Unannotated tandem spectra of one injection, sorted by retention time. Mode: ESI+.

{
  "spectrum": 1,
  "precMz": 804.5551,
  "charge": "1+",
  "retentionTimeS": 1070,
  "peaks": [[414.8308, 8], [476.2094, 36], [488.6718, 9], [494.2292, 8], [524.0779, 7], [550.1603, 30], [568.2044, 44], [619.2559, 100], [663.0151, 16], [663.5736, 9], [745.1897, 7], [770.5694, 7], [785.1475, 23], [786.1789, 94]]
}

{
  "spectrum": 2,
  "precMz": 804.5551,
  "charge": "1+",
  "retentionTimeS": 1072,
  "peaks": [[339.2449, 7], [341.2551, 7], [476.1783, 29], [494.2589, 8], [549.9898, 11], [550.5045, 6], [568.1859, 23], [618.1976, 6], [619.1757, 100], [619.8439, 8], [663.2898, 9], [770.5943, 7], [785.2347, 20], [786.1749, 44]]
}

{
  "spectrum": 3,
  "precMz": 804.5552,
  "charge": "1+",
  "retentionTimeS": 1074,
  "peaks": [[341.2688, 9], [476.1819, 38], [494.2678, 5], [548.8194, 12], [550.1568, 38], [568.1680, 36], [619.2125, 100], [621.4003, 6], [645.3668, 5], [663.2950, 16], [744.1555, 10], [757.9645, 9], [785.5597, 12], [786.2668, 79]]
}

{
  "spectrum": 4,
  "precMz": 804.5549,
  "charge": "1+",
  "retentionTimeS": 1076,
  "peaks": [[341.2829, 5], [476.2271, 24], [524.2821, 6], [550.1466, 31], [568.1290, 34], [601.4255, 5], [618.3976, 5], [619.3245, 100], [621.3351, 5], [663.3183, 9], [744.2092, 6], [745.2960, 8], [785.2795, 11], [786.1977, 77]]
}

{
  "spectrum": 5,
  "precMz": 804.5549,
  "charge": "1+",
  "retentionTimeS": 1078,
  "peaks": [[341.1371, 7], [476.1417, 35], [522.2298, 5], [540.4177, 5], [550.1957, 22], [568.1976, 34], [618.4442, 7], [619.2773, 100], [663.2656, 19], [758.0325, 5], [761.1470, 5], [785.0035, 8], [785.6562, 14], [786.2773, 93]]
}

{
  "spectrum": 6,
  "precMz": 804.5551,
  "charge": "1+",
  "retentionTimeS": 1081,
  "peaks": [[341.1434, 9], [476.2462, 41], [494.1682, 8], [550.1479, 37], [568.1219, 66], [618.3569, 9], [619.2507, 100], [663.3011, 14], [699.0891, 8], [744.1761, 15], [745.3036, 6], [758.1738, 8], [785.2831, 17], [786.2239, 85]]
}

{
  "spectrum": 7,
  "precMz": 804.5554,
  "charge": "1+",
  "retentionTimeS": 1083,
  "peaks": [[354.3775, 7], [476.2192, 47], [494.2599, 15], [522.1840, 7], [550.1281, 29], [568.1530, 51], [619.2156, 92], [620.3845, 6], [663.2076, 14], [745.0790, 6], [758.1420, 12], [760.9389, 7], [785.2866, 12], [786.1118, 100]]
}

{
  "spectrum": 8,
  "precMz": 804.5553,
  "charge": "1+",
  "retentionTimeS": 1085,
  "peaks": [[476.2410, 54], [494.2279, 13], [524.1320, 5], [540.1323, 8], [550.3298, 50], [568.1910, 27], [619.2341, 100], [663.4066, 12], [744.1758, 6], [745.0333, 9], [758.2613, 12], [784.9406, 15], [785.5286, 8], [786.2316, 64]]
}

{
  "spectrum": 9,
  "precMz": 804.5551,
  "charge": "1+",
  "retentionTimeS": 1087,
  "peaks": [[341.2511, 6], [476.1765, 59], [522.3530, 6], [550.2746, 46], [568.2084, 39], [619.2065, 76], [663.3168, 13], [744.1263, 15], [745.0928, 11], [758.2945, 18], [761.3116, 5], [770.4755, 10], [785.2045, 23], [786.2150, 100]]
}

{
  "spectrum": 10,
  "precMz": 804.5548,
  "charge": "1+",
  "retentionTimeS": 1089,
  "peaks": [[476.1770, 66], [494.2277, 11], [504.1472, 12], [550.0389, 35], [550.5510, 9], [568.0873, 67], [619.3071, 84], [621.2857, 8], [663.2538, 19], [745.0439, 13], [758.0355, 14], [770.6709, 9], [785.2189, 19], [786.1923, 100]]
}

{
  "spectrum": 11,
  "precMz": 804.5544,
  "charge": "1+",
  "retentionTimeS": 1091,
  "peaks": [[414.9354, 7], [476.1077, 88], [550.1464, 61], [568.1594, 43], [617.6574, 8], [618.1972, 6], [619.3286, 97], [621.1782, 11], [648.4757, 6], [744.0792, 26], [745.1631, 6], [771.3299, 6], [785.3373, 31], [786.2548, 100]]
}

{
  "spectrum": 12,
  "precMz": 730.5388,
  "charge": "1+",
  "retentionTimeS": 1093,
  "peaks": [[393.9775, 4], [450.3314, 3], [469.2176, 3], [476.2334, 100], [479.4453, 5], [494.0804, 90], [504.4822, 3], [522.3007, 4], [547.0657, 13], [573.4977, 4], [589.4232, 9], [644.3006, 3], [670.0659, 15], [671.4458, 5]]
}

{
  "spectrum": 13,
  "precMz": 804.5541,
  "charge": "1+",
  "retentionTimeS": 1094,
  "peaks": [[476.2162, 87], [494.0965, 9], [550.1512, 64], [568.1414, 64], [619.1763, 81], [619.7064, 11], [663.3459, 11], [744.1110, 35], [745.2562, 35], [758.1944, 19], [761.2215, 11], [768.0966, 8], [785.4221, 25], [786.3359, 100]]
}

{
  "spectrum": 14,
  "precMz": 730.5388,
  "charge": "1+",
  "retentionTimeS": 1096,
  "peaks": [[392.0003, 3], [417.3501, 4], [448.5054, 7], [476.1411, 100], [494.0596, 74], [504.3372, 7], [522.1274, 4], [547.3885, 19], [589.4283, 2], [667.2433, 2], [668.4199, 3], [670.3508, 2], [671.4155, 4], [712.2205, 2]]
}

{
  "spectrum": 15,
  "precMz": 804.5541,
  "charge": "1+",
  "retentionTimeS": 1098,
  "peaks": [[476.1271, 33], [494.2844, 6], [505.3060, 5], [550.2439, 44], [568.1415, 41], [619.2092, 47], [743.1808, 6], [744.0456, 30], [745.0403, 28], [758.4704, 9], [761.1737, 6], [768.4534, 6], [785.3318, 31], [786.2103, 100]]
}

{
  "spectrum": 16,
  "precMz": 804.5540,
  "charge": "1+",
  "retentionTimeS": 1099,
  "peaks": [[476.1041, 38], [494.3762, 10], [550.2124, 39], [568.1437, 42], [619.2359, 62], [620.2480, 8], [621.4377, 11], [744.1564, 50], [744.9521, 26], [758.2563, 13], [761.3378, 9], [768.3010, 9], [785.3406, 34], [786.3287, 100]]
}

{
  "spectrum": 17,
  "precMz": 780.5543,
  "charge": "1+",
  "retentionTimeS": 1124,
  "peaks": [[450.2480, 13], [476.3498, 51], [494.1314, 65], [526.1849, 100], [544.1806, 30], [552.2385, 12], [570.2204, 11], [597.0647, 22], [637.9877, 15], [638.4919, 11], [639.1672, 46], [720.2236, 17], [721.0865, 12], [762.2300, 13]]
}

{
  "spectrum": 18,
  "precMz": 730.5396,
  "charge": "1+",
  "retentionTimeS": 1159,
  "peaks": [[450.1064, 16], [468.1431, 6], [473.7618, 4], [474.4212, 11], [476.1322, 100], [478.2811, 13], [492.2155, 14], [494.1433, 63], [496.0501, 23], [501.8190, 4], [502.3870, 12], [524.1586, 4], [547.1548, 24], [588.9675, 4]]
}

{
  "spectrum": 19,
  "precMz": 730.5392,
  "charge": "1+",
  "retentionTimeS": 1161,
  "peaks": [[449.9771, 13], [465.8354, 13], [474.2617, 7], [476.1973, 100], [478.1968, 16], [494.1591, 98], [496.0450, 12], [502.2270, 14], [522.4216, 7], [547.3574, 11], [568.0781, 7], [682.9892, 8], [708.5853, 12], [719.0516, 16]]
}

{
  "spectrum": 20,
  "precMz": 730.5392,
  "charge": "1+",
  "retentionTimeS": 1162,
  "peaks": [[450.2299, 12], [474.2905, 34], [476.2091, 100], [477.1850, 7], [478.2499, 20], [492.1498, 10], [494.1289, 97], [495.7012, 16], [502.4204, 6], [520.2878, 24], [547.1910, 14], [573.3677, 6], [609.6131, 6], [712.5007, 17]]
}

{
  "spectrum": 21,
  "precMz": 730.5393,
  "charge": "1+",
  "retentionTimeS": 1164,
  "peaks": [[311.3033, 14], [450.1239, 18], [468.0174, 12], [474.1544, 25], [476.1792, 100], [478.2261, 29], [492.0640, 18], [494.0573, 74], [496.1818, 20], [502.3480, 7], [547.3553, 23], [588.8937, 8], [602.3243, 12], [671.1769, 9]]
}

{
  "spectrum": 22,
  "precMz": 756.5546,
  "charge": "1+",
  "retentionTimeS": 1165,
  "peaks": [[450.1945, 19], [468.1865, 15], [474.3027, 24], [476.1859, 76], [478.2684, 10], [492.1596, 16], [494.0975, 42], [502.2276, 100], [504.4467, 11], [520.3439, 67], [521.8242, 10], [573.4131, 27], [696.1588, 12], [697.3489, 26]]
}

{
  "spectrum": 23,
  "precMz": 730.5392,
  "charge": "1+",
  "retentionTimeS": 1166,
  "peaks": [[311.1645, 9], [449.7993, 7], [473.9401, 20], [474.4791, 14], [476.2090, 100], [478.2180, 20], [491.9294, 10], [492.4601, 9], [494.1921, 43], [496.0544, 19], [502.0356, 9], [602.1750, 7], [604.1356, 8], [712.5396, 7]]
}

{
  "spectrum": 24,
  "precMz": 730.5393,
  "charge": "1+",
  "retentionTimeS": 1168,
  "peaks": [[410.0165, 5], [448.3196, 7], [473.9275, 40], [476.1459, 100], [478.1486, 14], [492.2334, 17], [494.1738, 46], [495.8815, 9], [502.3356, 8], [520.1606, 17], [522.2096, 7], [547.2587, 11], [609.2755, 7], [686.3195, 5]]
}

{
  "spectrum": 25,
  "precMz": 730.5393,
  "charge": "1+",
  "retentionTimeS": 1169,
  "peaks": [[450.3593, 6], [474.2178, 24], [476.0989, 100], [478.1040, 41], [492.0985, 11], [494.1564, 77], [495.0302, 6], [496.2589, 22], [502.4023, 12], [547.0703, 18], [603.3501, 10], [670.5172, 13], [680.8918, 8], [686.5630, 6]]
}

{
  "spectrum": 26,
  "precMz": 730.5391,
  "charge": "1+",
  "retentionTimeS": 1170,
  "peaks": [[468.1614, 9], [474.0640, 30], [476.2198, 100], [478.1321, 30], [492.0521, 31], [494.1077, 89], [496.2488, 8], [501.9983, 9], [522.1103, 7], [547.3022, 14], [603.0190, 8], [670.6695, 6], [680.8228, 9], [712.4598, 7]]
}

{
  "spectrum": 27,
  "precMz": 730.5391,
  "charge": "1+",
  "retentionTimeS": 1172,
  "peaks": [[311.0386, 8], [448.0476, 7], [450.3260, 12], [451.3089, 7], [474.2152, 32], [476.1274, 100], [478.2163, 34], [492.1938, 11], [494.1280, 88], [496.1091, 39], [502.1550, 26], [547.3719, 23], [680.7824, 14], [711.9163, 10]]
}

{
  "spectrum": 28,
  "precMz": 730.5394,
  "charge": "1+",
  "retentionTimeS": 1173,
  "peaks": [[237.0008, 19], [450.2505, 18], [466.1460, 8], [468.0175, 8], [474.1475, 59], [476.1929, 100], [478.0645, 21], [492.1604, 27], [494.1355, 63], [496.2245, 23], [602.2473, 12], [667.3663, 9], [680.6072, 95], [710.4600, 9]]
}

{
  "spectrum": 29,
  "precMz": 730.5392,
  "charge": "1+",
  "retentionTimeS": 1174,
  "peaks": [[236.9189, 17], [450.2877, 11], [474.1230, 29], [476.1974, 100], [478.2726, 19], [492.0549, 20], [494.1533, 44], [496.2342, 15], [502.2182, 12], [504.3378, 13], [520.2683, 6], [547.3022, 10], [589.3110, 11], [680.7432, 85]]
}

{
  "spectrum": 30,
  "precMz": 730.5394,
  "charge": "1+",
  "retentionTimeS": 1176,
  "peaks": [[236.8927, 24], [448.1990, 10], [450.1402, 18], [474.1099, 37], [476.1992, 100], [477.8969, 16], [478.4472, 15], [492.2347, 42], [494.1811, 72], [496.1425, 28], [502.0709, 10], [547.2452, 30], [680.3932, 70], [680.9014, 31]]
}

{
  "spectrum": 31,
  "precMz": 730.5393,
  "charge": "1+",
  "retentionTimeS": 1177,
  "peaks": [[236.9289, 15], [297.3295, 6], [311.2066, 5], [474.1700, 26], [476.1189, 47], [478.1246, 10], [492.2357, 18], [494.1046, 52], [496.0840, 15], [547.3183, 7], [589.2993, 5], [671.2402, 5], [680.1945, 25], [680.6999, 100]]
}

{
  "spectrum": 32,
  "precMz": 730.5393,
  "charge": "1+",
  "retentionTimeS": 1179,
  "peaks": [[236.9292, 20], [466.0604, 4], [467.7430, 2], [474.2818, 6], [476.0888, 21], [478.1560, 6], [494.1357, 15], [496.0237, 9], [520.0152, 2], [589.2462, 2], [679.7207, 3], [680.6644, 100], [681.2806, 4], [712.5256, 4]]
}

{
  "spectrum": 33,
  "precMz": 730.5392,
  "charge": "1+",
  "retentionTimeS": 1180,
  "peaks": [[236.9901, 24], [310.9415, 7], [313.1613, 3], [474.1028, 11], [476.1376, 24], [478.1339, 11], [492.0955, 5], [494.1530, 17], [496.0898, 9], [502.2810, 4], [504.2032, 3], [547.2903, 3], [680.5889, 100], [681.1389, 5]]
}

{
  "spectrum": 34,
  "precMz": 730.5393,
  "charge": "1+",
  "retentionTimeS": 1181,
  "peaks": [[236.9471, 23], [310.9709, 3], [370.7433, 2], [444.6771, 2], [450.0970, 2], [458.7609, 2], [474.2339, 9], [476.1379, 13], [478.2392, 7], [492.0590, 4], [494.1520, 10], [496.1676, 7], [671.4449, 3], [680.6282, 100]]
}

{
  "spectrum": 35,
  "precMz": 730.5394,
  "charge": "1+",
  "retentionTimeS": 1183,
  "peaks": [[236.9560, 24], [310.9373, 4], [444.8511, 3], [450.2197, 2], [474.0562, 7], [476.1517, 11], [478.1942, 7], [492.0904, 4], [494.2164, 7], [496.2878, 8], [547.3353, 4], [665.9598, 2], [679.9278, 7], [680.6274, 100]]
}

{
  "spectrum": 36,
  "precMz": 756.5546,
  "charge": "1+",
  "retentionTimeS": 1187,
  "peaks": [[467.9791, 15], [468.4877, 18], [474.2557, 21], [476.1793, 62], [494.0759, 45], [502.1547, 100], [504.0568, 14], [504.5752, 23], [518.1884, 23], [520.1936, 79], [528.2964, 25], [573.4025, 35], [621.5052, 15], [721.2791, 16]]
}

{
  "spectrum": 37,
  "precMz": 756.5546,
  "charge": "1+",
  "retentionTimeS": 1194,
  "peaks": [[474.1999, 20], [476.2565, 82], [478.3927, 27], [492.1165, 27], [494.2700, 30], [500.3217, 19], [502.1792, 100], [504.2801, 21], [518.0728, 24], [519.7869, 18], [520.3121, 34], [573.4875, 13], [614.2479, 14], [615.2176, 33]]
}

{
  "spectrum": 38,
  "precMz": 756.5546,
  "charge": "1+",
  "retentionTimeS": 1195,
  "peaks": [[468.1853, 22], [474.1509, 44], [475.9766, 56], [478.3300, 22], [492.2137, 45], [493.8817, 44], [494.4329, 36], [500.1256, 26], [501.9959, 100], [504.3938, 32], [520.3271, 22], [528.3154, 35], [573.3554, 18], [615.1931, 26]]
}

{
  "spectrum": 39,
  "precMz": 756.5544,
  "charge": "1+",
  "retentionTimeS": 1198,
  "peaks": [[450.2519, 36], [474.0831, 88], [476.2422, 75], [478.2962, 49], [494.0743, 100], [496.3502, 53], [500.3549, 28], [502.2166, 67], [504.0411, 68], [518.1329, 55], [522.3521, 34], [573.2552, 39], [615.0520, 35], [696.8042, 26]]
}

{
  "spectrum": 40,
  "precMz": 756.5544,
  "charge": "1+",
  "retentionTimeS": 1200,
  "peaks": [[474.1368, 23], [476.1389, 85], [478.2317, 40], [494.1682, 57], [496.1374, 32], [500.2570, 36], [502.2180, 100], [504.2411, 39], [518.0695, 26], [520.2756, 54], [522.1398, 29], [573.3159, 33], [615.1246, 25], [697.0453, 37]]
}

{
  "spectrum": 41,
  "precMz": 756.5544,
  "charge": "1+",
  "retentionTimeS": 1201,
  "peaks": [[476.2904, 100], [478.0802, 46], [492.2058, 83], [494.1825, 43], [496.2306, 61], [500.0679, 31], [502.2083, 63], [504.1679, 43], [518.2639, 32], [520.2600, 42], [573.1063, 30], [614.2457, 28], [696.7040, 31], [736.9923, 32]]
}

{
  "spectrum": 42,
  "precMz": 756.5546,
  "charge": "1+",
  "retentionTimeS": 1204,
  "peaks": [[474.0547, 76], [476.1132, 45], [478.2368, 92], [492.0638, 69], [494.1909, 34], [496.0882, 64], [499.8746, 35], [502.1503, 79], [504.1818, 90], [520.1720, 37], [522.2553, 32], [573.1361, 100], [615.4297, 86], [697.1600, 71]]
}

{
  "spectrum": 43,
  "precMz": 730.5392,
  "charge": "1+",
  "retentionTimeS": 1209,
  "peaks": [[236.9310, 28], [311.0195, 3], [458.9299, 2], [474.1827, 10], [476.2650, 3], [478.3272, 10], [492.1991, 7], [496.1461, 11], [547.4089, 4], [669.9515, 1], [680.0771, 23], [680.6807, 100], [712.2309, 2], [712.7726, 3]]
}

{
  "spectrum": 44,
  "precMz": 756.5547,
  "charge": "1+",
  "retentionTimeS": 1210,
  "peaks": [[474.2028, 46], [476.2459, 30], [478.2157, 62], [492.1717, 49], [494.1556, 23], [496.1757, 60], [500.1902, 36], [504.1316, 100], [518.0321, 15], [520.2128, 52], [522.2104, 14], [573.2629, 37], [614.2982, 31], [615.2506, 80]]
}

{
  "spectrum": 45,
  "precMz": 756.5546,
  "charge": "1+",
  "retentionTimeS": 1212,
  "peaks": [[474.2035, 72], [476.3341, 39], [478.1654, 57], [492.2557, 69], [494.2249, 23], [496.1283, 40], [500.2541, 52], [502.2202, 24], [504.2285, 100], [518.0704, 27], [522.2534, 34], [573.3542, 31], [614.1558, 27], [615.4437, 32]]
}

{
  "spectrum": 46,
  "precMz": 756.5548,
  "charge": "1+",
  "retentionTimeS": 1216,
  "peaks": [[474.1941, 60], [476.1609, 34], [478.1133, 65], [492.0317, 46], [495.8703, 32], [496.4460, 20], [500.1373, 99], [502.2785, 33], [504.2568, 76], [518.2656, 55], [522.2494, 21], [573.1212, 88], [615.2135, 100], [737.9360, 29]]
}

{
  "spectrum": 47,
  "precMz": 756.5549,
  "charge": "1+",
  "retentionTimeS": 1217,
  "peaks": [[474.0398, 74], [476.3372, 48], [478.0920, 62], [492.2627, 46], [496.1363, 43], [500.2915, 73], [502.1772, 39], [504.1819, 80], [518.1838, 34], [520.3682, 30], [522.1706, 38], [573.2320, 30], [614.2055, 17], [615.1765, 100]]
}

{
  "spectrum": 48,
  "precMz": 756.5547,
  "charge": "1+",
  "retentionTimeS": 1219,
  "peaks": [[474.1767, 83], [476.2349, 18], [478.3174, 47], [492.1606, 75], [494.4099, 24], [496.0622, 56], [500.1443, 82], [504.2502, 87], [518.1290, 73], [522.1227, 38], [573.2499, 18], [614.3121, 43], [615.2549, 100], [713.3548, 27]]
}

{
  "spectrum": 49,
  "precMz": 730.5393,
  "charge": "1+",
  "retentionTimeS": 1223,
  "peaks": [[236.8963, 20], [310.9774, 3], [384.9294, 2], [474.1521, 8], [478.2749, 11], [491.9820, 7], [494.3293, 1], [496.1750, 6], [547.3401, 2], [588.4520, 2], [589.2601, 2], [679.6243, 1], [680.6236, 100], [712.5410, 3]]
}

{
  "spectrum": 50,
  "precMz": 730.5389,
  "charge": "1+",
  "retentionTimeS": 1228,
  "peaks": [[236.9378, 28], [311.0433, 4], [370.8423, 3], [384.8833, 3], [444.7582, 2], [474.1487, 7], [478.2453, 9], [492.2092, 9], [496.1448, 6], [589.3428, 4], [666.1920, 3], [680.2278, 39], [680.7473, 100], [712.6959, 2]]
}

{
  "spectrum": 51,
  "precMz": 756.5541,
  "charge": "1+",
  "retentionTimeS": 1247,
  "peaks": [[474.2106, 51], [478.3421, 29], [492.1461, 56], [500.3582, 22], [503.9774, 52], [518.2560, 36], [522.4804, 30], [573.4099, 15], [615.3260, 58], [621.9041, 13], [696.2278, 26], [697.1632, 100], [713.2319, 30], [725.1149, 12]]
}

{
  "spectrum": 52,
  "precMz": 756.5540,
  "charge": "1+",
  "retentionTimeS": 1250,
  "peaks": [[379.4443, 14], [422.4422, 8], [492.2610, 17], [496.0299, 20], [500.2359, 14], [502.1641, 14], [504.1664, 12], [573.4434, 11], [685.4507, 8], [696.1598, 14], [697.2450, 100], [713.5002, 8], [726.1125, 10], [738.6929, 9]]
}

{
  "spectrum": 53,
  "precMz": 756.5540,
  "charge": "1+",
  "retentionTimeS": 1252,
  "peaks": [[452.0833, 3], [474.5298, 7], [492.2517, 13], [496.2105, 12], [500.0000, 3], [504.2799, 8], [521.9518, 12], [572.8334, 3], [657.8334, 4], [696.3368, 21], [697.2595, 100], [737.7495, 13], [738.4515, 19]]
}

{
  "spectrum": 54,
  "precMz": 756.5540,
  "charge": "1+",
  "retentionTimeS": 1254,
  "peaks": [[478.2413, 16], [496.1277, 35], [500.3293, 25], [502.2858, 4], [504.2401, 15], [522.2870, 5], [572.0488, 4], [573.3021, 14], [593.8786, 4], [615.1715, 11], [669.2849, 4], [695.6667, 3], [696.3270, 18], [697.0902, 100]]
}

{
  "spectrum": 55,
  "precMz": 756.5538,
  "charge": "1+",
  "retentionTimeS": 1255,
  "peaks": [[477.7881, 5], [492.3789, 8], [496.2616, 20], [500.1875, 14], [502.1194, 13], [522.3090, 7], [571.6160, 5], [573.1942, 36], [627.7809, 10], [628.6237, 5], [696.0320, 55], [696.6561, 42], [697.1734, 100], [697.7466, 12]]
}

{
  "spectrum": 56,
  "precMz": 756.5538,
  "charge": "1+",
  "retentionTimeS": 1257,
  "peaks": [[389.7500, 2], [461.8802, 4], [500.1442, 17], [503.7042, 6], [504.2500, 2], [533.4167, 2], [573.2187, 26], [585.4167, 2], [613.9554, 4], [615.0834, 2], [696.0837, 15], [696.9501, 100], [697.5351, 11], [738.5000, 2]]
}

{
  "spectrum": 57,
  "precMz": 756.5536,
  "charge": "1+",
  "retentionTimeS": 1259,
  "peaks": [[362.3000, 6], [478.2458, 15], [487.4698, 5], [496.1204, 4], [500.2072, 5], [504.2051, 9], [513.7100, 4], [518.3624, 16], [573.3903, 12], [615.2476, 18], [627.5000, 2], [696.0757, 7], [696.6661, 22], [697.2884, 100]]
}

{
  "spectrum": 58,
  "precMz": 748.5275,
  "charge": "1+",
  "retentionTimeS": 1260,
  "peaks": [[292.1763, 7], [359.0845, 16], [361.1107, 1], [388.1039, 9], [390.1106, 100], [562.8244, 1], [563.4401, 2], [730.2400, 12]]
}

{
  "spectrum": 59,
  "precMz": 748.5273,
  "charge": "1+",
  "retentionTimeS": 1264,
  "peaks": [[292.1777, 9], [359.1053, 17], [361.1680, 2], [388.1328, 8], [390.1183, 100], [563.3514, 1], [730.2283, 11]]
}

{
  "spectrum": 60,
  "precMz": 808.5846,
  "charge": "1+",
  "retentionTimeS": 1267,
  "peaks": [[478.3430, 22], [479.3279, 17], [502.3436, 12], [504.1569, 100], [521.8886, 22], [522.3894, 26], [526.2966, 50], [528.3145, 23], [544.1288, 32], [551.4015, 15], [554.2816, 17], [572.1511, 18], [625.3168, 15], [667.3120, 58]]
}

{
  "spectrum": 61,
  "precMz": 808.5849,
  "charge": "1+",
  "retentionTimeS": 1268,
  "peaks": [[477.9210, 10], [478.4781, 14], [479.2935, 17], [502.0384, 10], [504.1196, 79], [520.2480, 11], [522.3160, 57], [526.3016, 100], [543.9860, 38], [552.1969, 13], [570.0948, 21], [625.0754, 11], [667.0321, 21], [667.5331, 19]]
}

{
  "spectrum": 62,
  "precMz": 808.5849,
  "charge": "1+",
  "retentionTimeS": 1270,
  "peaks": [[338.9940, 11], [476.3274, 16], [478.1341, 30], [504.1376, 100], [522.1207, 42], [526.2795, 87], [544.1766, 69], [552.2197, 10], [554.2452, 33], [570.2750, 26], [623.1886, 19], [625.2821, 14], [666.0488, 18], [667.0880, 29]]
}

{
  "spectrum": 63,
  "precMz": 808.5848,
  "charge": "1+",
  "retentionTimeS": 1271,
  "peaks": [[478.2104, 20], [494.3560, 11], [504.2829, 77], [522.2529, 47], [526.1581, 100], [544.2707, 42], [552.2992, 22], [570.0518, 21], [625.3234, 10], [667.3629, 16], [691.1199, 9], [721.1234, 11], [748.5259, 9], [772.1568, 9]]
}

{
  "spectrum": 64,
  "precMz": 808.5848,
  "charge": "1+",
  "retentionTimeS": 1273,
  "peaks": [[478.0850, 21], [495.9826, 13], [504.1823, 100], [505.1296, 10], [522.1644, 81], [526.1389, 89], [544.1337, 55], [552.2133, 31], [570.0972, 36], [625.2907, 31], [667.2143, 41], [749.3400, 9], [754.2813, 8], [790.3040, 9]]
}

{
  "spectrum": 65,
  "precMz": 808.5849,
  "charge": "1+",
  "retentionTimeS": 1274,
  "peaks": [[445.2389, 16], [476.3185, 13], [478.2114, 29], [504.2066, 100], [522.1339, 89], [526.0877, 92], [526.6486, 12], [544.0958, 92], [552.2858, 22], [570.2864, 56], [572.2510, 10], [625.3280, 33], [666.9714, 33], [691.3295, 14]]
}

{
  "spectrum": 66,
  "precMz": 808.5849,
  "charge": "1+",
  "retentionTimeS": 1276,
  "peaks": [[478.1870, 31], [478.7780, 10], [496.0614, 10], [504.2036, 76], [522.1909, 66], [526.1340, 100], [544.2559, 31], [552.0212, 19], [554.3563, 8], [570.1304, 44], [579.9830, 17], [667.0098, 11], [747.8873, 19], [749.5680, 7]]
}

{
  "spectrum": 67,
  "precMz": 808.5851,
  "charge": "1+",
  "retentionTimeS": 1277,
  "peaks": [[477.8585, 8], [478.3898, 56], [496.1554, 7], [504.1678, 82], [522.0952, 100], [522.6504, 14], [526.1179, 89], [544.0162, 51], [552.1335, 65], [570.1602, 59], [570.8472, 10], [625.3311, 26], [666.7039, 12], [790.6924, 10]]
}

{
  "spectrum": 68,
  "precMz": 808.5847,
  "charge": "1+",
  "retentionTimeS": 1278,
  "peaks": [[478.1235, 45], [504.2959, 62], [522.1649, 86], [522.7902, 6], [525.7124, 11], [526.3119, 100], [544.0976, 15], [551.1971, 7], [552.2816, 38], [570.1258, 59], [624.8134, 7], [625.4578, 12], [667.4495, 5], [690.2098, 8]]
}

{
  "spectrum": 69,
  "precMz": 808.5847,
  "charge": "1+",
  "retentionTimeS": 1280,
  "peaks": [[478.1515, 34], [496.2279, 8], [504.2738, 75], [522.1105, 100], [526.1340, 85], [543.8991, 8], [544.4111, 54], [552.1928, 41], [569.1262, 7], [570.0729, 62], [625.0701, 12], [665.8563, 7], [689.9090, 19], [690.5720, 11]]
}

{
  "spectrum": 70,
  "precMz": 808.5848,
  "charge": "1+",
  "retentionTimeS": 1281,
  "peaks": [[239.2539, 7], [478.1793, 47], [496.0426, 20], [504.1509, 100], [521.6822, 13], [522.3708, 72], [525.7726, 14], [526.2797, 66], [544.0287, 22], [552.1727, 35], [570.1749, 76], [625.2247, 7], [667.2804, 6], [690.2376, 7]]
}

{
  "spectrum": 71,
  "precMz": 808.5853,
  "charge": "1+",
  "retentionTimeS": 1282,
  "peaks": [[430.1519, 6], [470.0851, 5], [478.1011, 35], [496.2732, 19], [504.2052, 82], [522.1323, 83], [526.1728, 100], [544.2676, 43], [552.1076, 20], [552.7117, 7], [570.1534, 34], [624.9610, 4], [691.2189, 6], [693.7014, 10]]
}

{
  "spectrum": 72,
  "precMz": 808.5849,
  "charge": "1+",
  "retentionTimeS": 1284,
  "peaks": [[309.2236, 5], [419.0678, 13], [478.1400, 57], [504.1471, 90], [522.1933, 100], [525.7474, 10], [526.2609, 99], [544.0703, 27], [552.0768, 37], [570.1615, 33], [625.4628, 9], [666.4071, 5], [690.3021, 6], [748.5504, 5]]
}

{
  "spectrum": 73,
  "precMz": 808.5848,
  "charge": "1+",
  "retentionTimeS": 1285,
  "peaks": [[339.1594, 8], [437.7657, 5], [477.8596, 11], [478.3752, 12], [496.1758, 7], [504.1027, 74], [522.1615, 80], [526.2416, 100], [544.0669, 20], [552.2291, 32], [570.1719, 34], [625.3031, 12], [690.6954, 8], [790.3568, 5]]
}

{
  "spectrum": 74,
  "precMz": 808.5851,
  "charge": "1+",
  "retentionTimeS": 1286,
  "peaks": [[445.1723, 14], [478.2356, 51], [496.1783, 26], [504.1306, 100], [522.2021, 58], [526.2220, 76], [544.1081, 47], [552.2284, 46], [568.0455, 5], [570.2095, 57], [625.2403, 23], [690.0414, 5], [690.9672, 9], [748.1610, 6]]
}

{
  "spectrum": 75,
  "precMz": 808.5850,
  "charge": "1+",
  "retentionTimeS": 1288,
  "peaks": [[478.1503, 44], [496.2578, 32], [504.2013, 47], [504.7251, 7], [522.1320, 100], [526.2183, 88], [544.0555, 47], [546.3867, 16], [552.1710, 38], [554.2455, 9], [570.0861, 28], [625.0635, 18], [625.5971, 8], [690.7178, 7]]
}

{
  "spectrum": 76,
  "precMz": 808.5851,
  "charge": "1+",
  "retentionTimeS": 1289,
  "peaks": [[478.2248, 23], [496.0551, 22], [500.2910, 7], [504.1920, 47], [522.1689, 100], [526.1370, 80], [544.1056, 23], [548.4226, 4], [552.2973, 30], [570.1859, 24], [625.3627, 9], [667.2885, 9], [690.8886, 6], [748.7894, 5]]
}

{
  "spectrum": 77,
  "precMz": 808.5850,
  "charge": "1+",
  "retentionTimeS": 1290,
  "peaks": [[478.2226, 28], [496.1703, 10], [503.8971, 11], [504.4859, 40], [522.1102, 64], [526.0919, 100], [526.7942, 7], [543.8246, 11], [552.3373, 26], [569.3940, 7], [570.1850, 35], [625.1249, 5], [666.2214, 6], [748.4822, 8]]
}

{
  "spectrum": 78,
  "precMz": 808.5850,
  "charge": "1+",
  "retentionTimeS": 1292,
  "peaks": [[444.8712, 12], [478.0905, 35], [496.1327, 12], [504.2184, 51], [522.1620, 88], [526.1196, 100], [544.1918, 24], [552.0886, 14], [570.1550, 23], [625.1901, 20], [689.4209, 9], [690.1258, 9], [747.5802, 7], [761.9211, 7]]
}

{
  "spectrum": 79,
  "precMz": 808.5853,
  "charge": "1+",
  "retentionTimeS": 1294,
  "peaks": [[401.0027, 8], [478.2341, 25], [496.1854, 18], [504.1846, 53], [521.4257, 7], [522.2280, 42], [526.1432, 100], [544.0702, 8], [552.1140, 54], [570.0538, 17], [570.5579, 17], [625.4205, 16], [690.5024, 23], [789.8884, 6]]
}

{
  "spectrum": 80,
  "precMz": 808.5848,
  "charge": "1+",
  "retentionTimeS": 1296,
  "peaks": [[339.0656, 9], [478.2650, 26], [495.7671, 8], [496.2720, 28], [504.2392, 62], [522.2646, 75], [526.1764, 100], [544.0883, 15], [552.0958, 48], [570.1518, 10], [625.3546, 9], [663.1030, 6], [667.2569, 11], [749.9907, 6]]
}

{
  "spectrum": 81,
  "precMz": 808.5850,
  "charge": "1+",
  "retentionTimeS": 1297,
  "peaks": [[478.1859, 53], [496.1898, 22], [504.3048, 55], [522.1658, 67], [526.1870, 100], [544.1797, 26], [552.0376, 38], [570.1899, 34], [572.2803, 15], [579.0869, 6], [625.2552, 18], [667.2960, 8], [690.0459, 23], [789.3898, 8]]
}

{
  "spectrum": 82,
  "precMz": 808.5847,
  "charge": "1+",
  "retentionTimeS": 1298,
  "peaks": [[312.9670, 7], [339.1837, 8], [476.2880, 11], [478.1908, 52], [496.1438, 29], [504.2067, 76], [522.2084, 82], [526.1741, 100], [544.1553, 11], [552.1412, 51], [570.2104, 28], [572.2830, 6], [622.4437, 6], [625.0912, 25]]
}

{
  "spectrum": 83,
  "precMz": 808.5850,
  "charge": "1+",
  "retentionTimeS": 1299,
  "peaks": [[478.2060, 34], [496.0568, 38], [503.7288, 10], [504.4086, 72], [522.1661, 100], [526.1849, 89], [544.0245, 28], [552.3220, 59], [570.2094, 53], [570.7884, 7], [625.3080, 47], [663.1382, 8], [690.0519, 8], [790.3251, 16]]
}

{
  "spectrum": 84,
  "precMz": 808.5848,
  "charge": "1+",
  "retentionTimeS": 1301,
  "peaks": [[339.3510, 19], [478.1567, 91], [496.0612, 43], [504.3561, 63], [521.9340, 66], [522.4606, 26], [526.1579, 100], [544.1784, 30], [552.1281, 46], [552.6574, 9], [570.1338, 47], [625.2814, 35], [748.0255, 16], [774.6786, 8]]
}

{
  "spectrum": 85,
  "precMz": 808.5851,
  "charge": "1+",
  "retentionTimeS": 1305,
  "peaks": [[287.2810, 4], [478.1940, 30], [496.0483, 9], [504.1884, 75], [520.4288, 7], [522.2878, 41], [526.2886, 100], [544.3079, 34], [551.7774, 14], [552.3076, 19], [570.1698, 23], [625.5774, 4], [690.4360, 5], [748.2435, 6]]
}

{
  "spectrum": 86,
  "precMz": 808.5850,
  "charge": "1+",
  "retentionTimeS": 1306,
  "peaks": [[339.1105, 10], [478.2245, 56], [496.3752, 36], [504.3381, 46], [522.0909, 92], [526.0938, 100], [544.1956, 35], [552.2141, 37], [570.2053, 36], [625.5228, 9], [667.3404, 9], [689.9776, 20], [691.3703, 10], [748.1764, 10]]
}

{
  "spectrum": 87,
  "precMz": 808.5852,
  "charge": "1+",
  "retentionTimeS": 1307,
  "peaks": [[478.2697, 21], [496.2874, 9], [504.3174, 88], [522.1577, 100], [526.1550, 83], [544.0931, 28], [552.0107, 9], [570.2403, 28], [624.0922, 10], [625.0503, 13], [689.3342, 10], [690.2602, 7], [718.6927, 7], [749.4245, 19]]
}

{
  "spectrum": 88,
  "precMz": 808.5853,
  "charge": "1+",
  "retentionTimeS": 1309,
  "peaks": [[338.8823, 5], [478.2617, 40], [496.1205, 12], [504.2157, 59], [522.1312, 40], [526.2011, 100], [544.0868, 19], [552.2581, 28], [570.1781, 57], [624.5773, 11], [625.2092, 19], [664.6312, 10], [729.3519, 7], [748.1898, 5]]
}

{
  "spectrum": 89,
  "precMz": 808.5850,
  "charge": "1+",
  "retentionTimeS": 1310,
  "peaks": [[478.1761, 33], [496.1325, 10], [504.1022, 83], [522.1975, 88], [526.1166, 100], [544.0812, 42], [552.1464, 46], [570.1266, 62], [625.3407, 9], [690.0461, 13], [691.2545, 8], [748.2149, 9], [749.2270, 8], [791.0247, 8]]
}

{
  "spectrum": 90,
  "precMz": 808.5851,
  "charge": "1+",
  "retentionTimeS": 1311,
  "peaks": [[339.3041, 6], [445.0285, 4], [478.2307, 46], [496.2689, 7], [504.1133, 52], [522.1743, 78], [526.0987, 100], [544.2868, 21], [552.1216, 16], [570.2197, 32], [625.1655, 20], [748.0677, 13], [749.2969, 18], [770.1470, 4]]
}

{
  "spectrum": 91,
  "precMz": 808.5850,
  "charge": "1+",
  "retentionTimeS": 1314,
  "peaks": [[338.8716, 13], [419.0284, 8], [478.2282, 33], [496.2517, 18], [504.1443, 70], [522.1984, 100], [526.0922, 87], [543.9023, 18], [552.1664, 59], [569.6791, 13], [625.3014, 28], [690.7885, 15], [748.4714, 9], [749.3738, 8]]
}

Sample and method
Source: Homo sapiens
Preparation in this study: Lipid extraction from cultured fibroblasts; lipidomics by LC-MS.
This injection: material: fibroblast cells; treatment: mock infection; genotype: PEX3 knockdown
Data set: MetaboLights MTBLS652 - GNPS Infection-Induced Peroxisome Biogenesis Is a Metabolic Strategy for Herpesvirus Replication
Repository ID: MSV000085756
